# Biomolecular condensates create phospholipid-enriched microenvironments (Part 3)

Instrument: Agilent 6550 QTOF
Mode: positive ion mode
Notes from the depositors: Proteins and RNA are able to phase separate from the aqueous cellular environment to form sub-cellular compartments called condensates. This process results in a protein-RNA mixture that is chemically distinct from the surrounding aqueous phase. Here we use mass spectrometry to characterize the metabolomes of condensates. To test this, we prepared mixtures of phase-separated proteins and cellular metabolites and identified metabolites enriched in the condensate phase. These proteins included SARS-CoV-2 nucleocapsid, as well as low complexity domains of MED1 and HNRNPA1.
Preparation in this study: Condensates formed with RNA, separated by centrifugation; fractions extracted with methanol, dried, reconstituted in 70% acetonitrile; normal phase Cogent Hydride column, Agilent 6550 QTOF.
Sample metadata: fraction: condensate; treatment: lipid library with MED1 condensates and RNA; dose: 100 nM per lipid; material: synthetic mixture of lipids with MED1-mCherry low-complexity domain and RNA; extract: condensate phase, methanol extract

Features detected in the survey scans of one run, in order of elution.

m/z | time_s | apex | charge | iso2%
255.158 | 538 | 9.3e3 | - | -
250.181 | 538 | 9.1e3 | - | -
813.573 | 538 | 7.6e3 | 2 | -
355.236 | 538 | 6.5e3 | - | -
204.116 | 538 | 5.3e3 | - | -
356.317 | 538 | 5.2e3 | - | -
255.123 | 539 | 2.9e4 | - | -
279.160 | 539 | 2.7e4 | - | -
412.234 | 539 | 2.3e4 | 1 | -
269.139 | 539 | 2.1e4 | - | -
213.185 | 539 | 2.1e4 | - | -
335.331 | 539 | 1.9e4 | - | -
299.258 | 539 | 1.3e4 | - | -
205.159 | 539 | 1.2e4 | - | -
273.179 | 539 | 1.1e4 | - | -
301.240 | 539 | 9.0e3 | - | -
376.993 | 539 | 8.7e3 | - | -
347.231 | 539 | 8.2e3 | - | -
296.203 | 539 | 8.0e3 | - | -
281.248 | 539 | 7.9e3 | - | -
265.214 | 539 | 7.7e3 | - | -
215.166 | 539 | 7.4e3 | - | -
234.186 | 539 | 7.1e3 | - | -
429.257 | 539 | 7.0e3 | - | -
137.096 | 539 | 6.8e3 | - | -
647.103 | 539 | 6.7e3 | - | -
413.264 | 539 | 6.0e3 | - | -
414.249 | 539 | 5.7e3 | - | -
295.262 | 539 | 5.7e3 | - | -
330.267 | 539 | 5.4e3 | - | -
182.081 | 539 | 5.1e3 | - | -
370.333 | 539 | 5.1e3 | - | -
201.149 | 539 | 4.7e3 | - | -
154.086 | 540 | 2.7e4 | - | -
216.123 | 540 | 2.7e4 | - | -
364.098 | 540 | 2.0e4 | - | -
430.245 | 540 | 1.9e4 | - | -
379.250 | 540 | 1.9e4 | 2 | -
391.284 | 540 | 1.5e4 | - | -
104.070 | 540 | 1.4e4 | - | -
335.147 | 540 | 1.3e4 | - | -
239.125 | 540 | 1.3e4 | - | -
444.259 | 540 | 1.1e4 | - | -
328.212 | 540 | 1.1e4 | - | -
713.012 | 540 | 1.0e4 | - | -
711.014 | 540 | 9.8e3 | - | -
238.180 | 540 | 9.4e3 | - | -
709.016 | 540 | 9.3e3 | - | -
343.236 | 540 | 6.9e3 | - | -
268.154 | 540 | 6.0e3 | - | -
399.249 | 540 | 5.7e3 | - | -
474.960 | 540 | 5.6e3 | - | -
169.122 | 540 | 4.7e3 | - | -
253.043 | 541 | 1.9e4 | - | -
249.185 | 541 | 1.3e4 | - | -
261.083 | 541 | 1.3e4 | - | -
183.101 | 541 | 1.1e4 | - | -
350.119 | 541 | 1.1e4 | - | -
223.160 | 541 | 9.4e3 | - | -
275.164 | 541 | 9.2e3 | - | -
341.304 | 541 | 9.0e3 | - | -
214.087 | 541 | 8.8e3 | - | -
279.194 | 541 | 8.5e3 | - | -
167.080 | 541 | 8.2e3 | - | -
745.419 | 541 | 7.4e3 | - | -
147.077 | 541 | 6.5e3 | - | -
61.039 | 541 | 6.3e3 | - | -
217.122 | 541 | 6.2e3 | - | -
274.199 | 541 | 5.8e3 | - | -
300.213 | 541 | 4.5e3 | - | -
354.078 | 542 | 1.7e4 | - | -
162.004 | 542 | 1.4e4 | - | -
227.127 | 542 | 7.4e3 | - | -
357.265 | 542 | 7.0e3 | - | -
179.109 | 542 | 5.7e3 | - | -
306.205 | 542 | 5.6e3 | - | -
337.235 | 542 | 5.4e3 | - | -
207.173 | 542 | 5.2e3 | - | -
374.363 | 542 | 5.1e3 | - | -
248.091 | 542 | 4.7e3 | - | -
388.306 | 542 | 4.3e3 | - | -
213.087 | 543 | 3.5e4 | - | -
402.234 | 543 | 1.4e4 | - | -
770.475 | 543 | 6.8e3 | - | -
372.077 | 543 | 6.3e3 | - | -
431.271 | 543 | 4.8e3 | - | -
224.128 | 544 | 2.2e4 | - | -
157.060 | 544 | 2.0e4 | - | -
220.169 | 544 | 1.9e4 | - | -
178.106 | 544 | 1.9e4 | - | -
707.017 | 544 | 8.9e3 | - | -
259.156 | 544 | 8.0e3 | - | -
868.511 | 544 | 7.5e3 | - | -
344.284 | 544 | 6.1e3 | - | -
357.303 | 544 | 5.9e3 | - | -
245.188 | 544 | 5.6e3 | - | -
316.177 | 544 | 5.4e3 | - | -
179.142 | 544 | 4.8e3 | - | -
298.243 | 544 | 4.5e3 | - | -
266.212 | 544 | 2.3e4 | - | -
165.055 | 544 | 1.8e4 | - | -
254.175 | 544 | 1.5e4 | - | -
253.143 | 544 | 1.3e4 | - | -
443.273 | 544 | 7.2e3 | - | -
171.108 | 544 | 5.8e3 | - | -
298.276 | 544 | 5.5e3 | - | -
188.127 | 544 | 5.3e3 | - | -
358.298 | 544 | 5.2e3 | - | -
720.010 | 544 | 4.1e3 | - | -
161.096 | 546 | 1.8e4 | - | -
239.163 | 546 | 1.7e4 | - | -
703.021 | 546 | 1.4e4 | 1 | 90
276.191 | 546 | 1.3e4 | - | -
357.271 | 546 | 6.5e3 | - | -
201.111 | 546 | 6.2e3 | - | -
257.176 | 546 | 1.2e4 | - | -
358.223 | 546 | 8.3e3 | - | -
204.112 | 546 | 7.6e3 | - | -
258.242 | 546 | 6.5e3 | - | -
330.261 | 546 | 6.4e3 | - | -
706.453 | 546 | 6.1e3 | - | -
231.165 | 546 | 5.9e3 | - | -
332.243 | 546 | 5.0e3 | - | -
399.107 | 548 | 2.2e4 | - | -
641.108 | 548 | 1.2e4 | - | -
253.178 | 548 | 9.8e3 | - | -
301.239 | 548 | 9.1e3 | - | -
346.332 | 548 | 8.8e3 | - | -
794.994 | 548 | 6.9e3 | - | -
285.135 | 548 | 6.6e3 | - | -
275.122 | 548 | 6.0e3 | - | -
276.267 | 548 | 5.0e3 | - | -
659.196 | 548 | 4.6e3 | - | -
238.152 | 548 | 4.0e4 | - | -
353.012 | 548 | 3.2e4 | - | -
252.170 | 548 | 1.5e4 | - | -
341.198 | 548 | 1.3e4 | - | -
1047.035 | 548 | 9.0e3 | 1 | 63
259.159 | 548 | 7.1e3 | - | -
524.022 | 548 | 7.0e3 | - | -
240.163 | 548 | 5.8e3 | - | -
701.022 | 549 | 1.5e4 | 1 | -
251.129 | 549 | 1.0e4 | - | -
252.128 | 549 | 7.9e3 | - | -
199.098 | 549 | 7.2e3 | - | -
1045.038 | 549 | 6.3e3 | - | -
796.990 | 549 | 6.2e3 | - | -
523.024 | 549 | 5.9e3 | - | -
143.118 | 550 | 1.5e4 | - | -
719.010 | 550 | 1.2e4 | - | -
412.277 | 550 | 9.7e3 | - | -
372.996 | 550 | 8.7e3 | - | -
371.256 | 550 | 8.6e3 | - | -
185.119 | 550 | 7.6e3 | - | -
328.287 | 550 | 6.0e3 | - | -
383.320 | 550 | 5.8e3 | - | -
575.550 | 550 | 5.7e3 | - | -
299.183 | 550 | 5.6e3 | - | -
214.121 | 550 | 5.0e3 | - | -
385.261 | 550 | 5.0e3 | - | -
316.178 | 550 | 4.8e3 | - | -
344.227 | 550 | 4.6e3 | - | -
392.287 | 550 | 4.2e3 | - | -
674.463 | 551 | 2.7e4 | 1 | -
235.170 | 551 | 1.9e4 | - | -
249.073 | 551 | 8.9e3 | - | -
573.535 | 551 | 7.1e3 | - | -
372.319 | 551 | 6.5e3 | - | -
245.182 | 551 | 5.9e3 | - | -
191.143 | 551 | 5.3e3 | - | -
151.084 | 551 | 5.0e3 | - | -
643.105 | 551 | 4.7e3 | - | -
228.163 | 551 | 4.7e3 | - | -
262.251 | 551 | 4.6e3 | - | -
150.076 | 552 | 2.5e4 | - | -
72.044 | 552 | 2.0e4 | - | -
102.091 | 552 | 1.9e4 | - | -
86.059 | 552 | 1.6e4 | - | -
309.205 | 552 | 1.6e4 | - | -
278.183 | 552 | 1.2e4 | - | -
211.132 | 552 | 1.1e4 | - | -
263.123 | 552 | 8.2e3 | - | -
202.144 | 552 | 6.3e3 | - | -
343.290 | 552 | 5.9e3 | - | -
395.259 | 552 | 5.6e3 | - | -
289.142 | 552 | 5.4e3 | - | -
367.223 | 552 | 5.2e3 | - | -
231.097 | 552 | 4.3e3 | - | -
314.234 | 552 | 4.3e3 | - | -
368.254 | 553 | 3.3e4 | - | -
371.000 | 553 | 2.0e4 | - | -
197.154 | 553 | 1.7e4 | - | -
114.056 | 553 | 1.5e4 | - | -
262.179 | 553 | 1.5e4 | - | -
145.097 | 553 | 1.0e4 | - | -
721.006 | 553 | 9.9e3 | 2 | -
559.520 | 553 | 9.3e3 | - | -
411.285 | 553 | 8.5e3 | - | -
243.163 | 553 | 8.5e3 | - | -
264.195 | 553 | 8.1e3 | - | -
461.358 | 553 | 7.6e3 | - | -
459.270 | 553 | 6.9e3 | - | -
97.074 | 553 | 6.9e3 | - | -
242.178 | 553 | 6.8e3 | - | -
185.092 | 553 | 5.7e3 | - | -
247.205 | 553 | 5.3e3 | - | -
316.250 | 553 | 5.0e3 | - | -
561.534 | 553 | 4.9e3 | - | -
468.967 | 553 | 4.7e3 | - | -
264.159 | 553 | 4.6e3 | - | -
173.092 | 554 | 3.7e4 | - | -
210.135 | 554 | 3.6e4 | - | -
335.233 | 554 | 3.0e4 | 1 | -
318.301 | 554 | 2.9e4 | - | -
547.519 | 554 | 1.9e4 | 1 | -
545.504 | 554 | 1.8e4 | - | -
226.189 | 554 | 1.7e4 | - | -
473.265 | 554 | 1.6e4 | 1 | -
283.200 | 554 | 1.5e4 | - | -
348.187 | 554 | 1.2e4 | - | -
342.015 | 554 | 1.1e4 | - | -
262.105 | 554 | 1.0e4 | - | -
319.298 | 554 | 9.9e3 | - | -
261.167 | 554 | 7.2e3 | - | -
250.222 | 554 | 4.7e3 | - | -
426.214 | 554 | 4.3e3 | - | -
261.144 | 555 | 1.3e4 | - | -
64.015 | 555 | 9.2e3 | - | -
301.213 | 555 | 9.0e3 | - | -
339.230 | 555 | 6.7e3 | - | -
146.081 | 556 | 2.7e4 | - | -
531.489 | 556 | 1.9e4 | - | -
106.049 | 556 | 1.7e4 | - | -
519.488 | 557 | 4.3e4 | 1 | -
124.085 | 558 | 2.0e4 | - | -
784.490 | 559 | 3.4e4 | - | -
401.263 | 559 | 1.9e4 | - | -
291.266 | 560 | 2.8e4 | - | -
517.473 | 560 | 2.6e4 | - | -
354.012 | 560 | 2.5e4 | - | -
503.457 | 560 | 2.1e4 | - | -
655.124 | 564 | 4.1e4 | - | -
660.118 | 564 | 2.7e4 | - | -
386.093 | 572 | 2.7e4 | - | -
130.050 | 573 | 2.2e4 | - | -
326.378 | 577 | 3.1e4 | - | -
370.368 | 578 | 4.2e4 | - | -
323.135 | 581 | 3.2e4 | - | -
312.326 | 581 | 2.7e4 | - | -
828.517 | 582 | 2.2e4 | - | -
238.116 | 582 | 2.0e4 | - | -
423.276 | 582 | 1.7e4 | - | -
122.060 | 583 | 3.9e4 | - | -
284.295 | 584 | 2.5e4 | - | -
423.431 | 585 | 3.1e4 | - | -
208.119 | 586 | 1.4e4 | - | -
314.306 | 587 | 3.4e4 | - | -
159.076 | 589 | 3.9e4 | - | -
246.109 | 589 | 3.4e4 | - | -
247.093 | 589 | 2.9e4 | - | -
186.087 | 589 | 2.7e4 | - | -
358.368 | 589 | 1.7e4 | - | -
130.050 | 589 | 1.4e4 | - | -
370.091 | 591 | 2.5e4 | - | -
143.081 | 591 | 1.4e4 | - | -
173.092 | 591 | 1.2e4 | - | -
244.206 | 593 | 3.5e4 | - | -
296.206 | 594 | 1.9e4 | - | -
460.295 | 594 | 1.9e4 | - | -
258.279 | 594 | 1.5e4 | - | -
304.300 | 595 | 2.8e4 | - | -
637.134 | 595 | 2.5e4 | - | -
286.274 | 595 | 1.8e4 | - | -
902.554 | 595 | 1.7e4 | - | -
165.113 | 595 | 1.3e4 | - | -
191.103 | 597 | 3.3e4 | - | -
149.023 | 597 | 1.7e4 | - | -
346.021 | 598 | 4.0e4 | - | -
326.204 | 598 | 3.0e4 | - | -
254.175 | 598 | 1.6e4 | - | -
226.152 | 599 | 2.9e4 | - | -
228.232 | 599 | 2.5e4 | - | -
368.425 | 599 | 2.0e4 | - | -
367.147 | 599 | 1.5e4 | - | -
209.118 | 600 | 2.3e4 | - | -
215.102 | 600 | 1.7e4 | - | -
402.358 | 600 | 1.5e4 | - | -
386.093 | 600 | 1.3e4 | - | -
209.154 | 600 | 1.3e4 | - | -
310.120 | 601 | 2.6e4 | - | -
283.204 | 601 | 1.6e4 | - | -
120.065 | 601 | 1.6e4 | - | -
134.080 | 601 | 1.6e4 | - | -
302.305 | 601 | 1.5e4 | - | -
235.170 | 601 | 1.4e4 | - | -
312.190 | 602 | 2.6e4 | - | -
197.153 | 602 | 1.3e4 | - | -
262.180 | 603 | 4.0e4 | - | -
214.180 | 603 | 3.8e4 | - | -
302.197 | 603 | 2.5e4 | - | -
219.138 | 603 | 2.1e4 | - | -
445.289 | 603 | 1.7e4 | - | -
122.081 | 604 | 3.0e4 | - | -
185.055 | 604 | 2.9e4 | - | -
473.265 | 604 | 2.2e4 | - | -
137.096 | 604 | 2.2e4 | - | -
872.543 | 604 | 1.3e4 | - | -
138.091 | 605 | 2.7e4 | - | -
222.116 | 605 | 2.3e4 | - | -
412.281 | 605 | 2.0e4 | - | -
219.099 | 605 | 1.6e4 | - | -
224.128 | 605 | 1.5e4 | - | -
195.185 | 605 | 1.4e4 | - | -
291.130 | 606 | 2.2e4 | - | -
209.193 | 606 | 1.4e4 | - | -
317.057 | 606 | 1.3e4 | - | -
226.179 | 607 | 2.4e4 | - | -
367.094 | 607 | 1.5e4 | - | -
319.167 | 607 | 1.2e4 | - | -
237.221 | 608 | 2.7e4 | - | -
257.933 | 608 | 2.3e4 | - | -
263.235 | 608 | 1.4e4 | - | -
242.284 | 609 | 2.7e4 | - | -
461.359 | 609 | 1.6e4 | - | -
198.129 | 609 | 1.4e4 | - | -
208.170 | 609 | 1.2e4 | - | -
482.308 | 610 | 3.3e4 | 2 | -
946.580 | 611 | 1.9e4 | - | -
316.084 | 612 | 3.0e4 | - | -
282.207 | 612 | 2.3e4 | - | -
181.170 | 612 | 2.1e4 | - | -
227.207 | 612 | 1.3e4 | - | -
212.119 | 614 | 2.3e4 | - | -
213.194 | 614 | 1.6e4 | - | -
211.181 | 614 | 1.6e4 | - | -
246.243 | 615 | 3.4e4 | - | -
371.075 | 615 | 2.9e4 | - | -
187.072 | 615 | 1.6e4 | - | -
143.081 | 616 | 2.7e4 | - | -
167.154 | 617 | 2.0e4 | - | -
316.079 | 618 | 3.6e4 | - | -
233.114 | 618 | 1.8e4 | - | -
921.221 | 619 | 2.7e4 | - | -
317.068 | 619 | 2.2e4 | - | -
504.320 | 626 | 3.8e4 | 2 | -
153.138 | 626 | 2.4e4 | - | -
990.606 | 626 | 2.1e4 | - | -
185.164 | 627 | 3.3e4 | - | -
369.384 | 627 | 3.2e4 | - | -
222.149 | 628 | 2.8e4 | - | -
352.232 | 628 | 2.7e4 | - | -
222.115 | 628 | 1.8e4 | - | -
366.170 | 628 | 1.6e4 | - | -
237.221 | 628 | 1.5e4 | - | -
139.088 | 629 | 3.0e4 | - | -
139.123 | 630 | 3.8e4 | - | -
242.284 | 631 | 3.0e4 | - | -
171.149 | 632 | 2.7e4 | - | -
226.192 | 636 | 3.0e4 | - | -
239.212 | 637 | 3.9e4 | - | -
953.173 | 637 | 3.7e4 | - | -
60.055 | 637 | 2.8e4 | - | -
624.139 | 657 | 3.3e4 | - | -
217.082 | 658 | 2.7e4 | - | -
548.347 | 660 | 4.0e4 | 2 | -
202.180 | 660 | 2.3e4 | - | -
201.087 | 660 | 2.1e4 | - | -
143.082 | 663 | 2.4e4 | - | -
182.154 | 664 | 2.2e4 | - | -
240.207 | 664 | 1.8e4 | - | -
310.261 | 665 | 3.6e4 | - | -
211.181 | 665 | 1.5e4 | - | -
176.139 | 668 | 2.5e4 | - | -
279.207 | 670 | 1.9e4 | - | -
1122.684 | 670 | 1.1e4 | - | -
159.077 | 671 | 1.1e4 | - | -
202.083 | 674 | 1.3e4 | - | -
628.383 | 674 | 1.1e4 | - | -
191.103 | 682 | 4.1e4 | - | -
473.265 | 684 | 1.8e4 | - | -
650.397 | 684 | 1.1e4 | - | -
158.154 | 688 | 2.9e4 | - | -
144.101 | 693 | 1.2e4 | - | -
672.410 | 695 | 9.9e3 | - | -
276.217 | 696 | 1.8e4 | - | -
159.112 | 697 | 1.2e4 | - | -
461.359 | 698 | 1.4e4 | - | -
215.150 | 704 | 2.0e4 | - | -
370.163 | 707 | 2.4e4 | - | -
420.332 | 712 | 8.8e3 | - | -
279.206 | 714 | 1.6e4 | - | -
209.153 | 722 | 8.3e3 | - | -
247.167 | 723 | 2.0e4 | - | -
176.139 | 723 | 7.9e3 | - | -
159.077 | 724 | 2.0e4 | - | -
247.140 | 724 | 1.1e4 | - | -
102.055 | 725 | 2.9e4 | - | -
131.081 | 725 | 2.6e4 | - | -
379.183 | 725 | 1.6e4 | - | -
235.139 | 725 | 1.1e4 | - | -
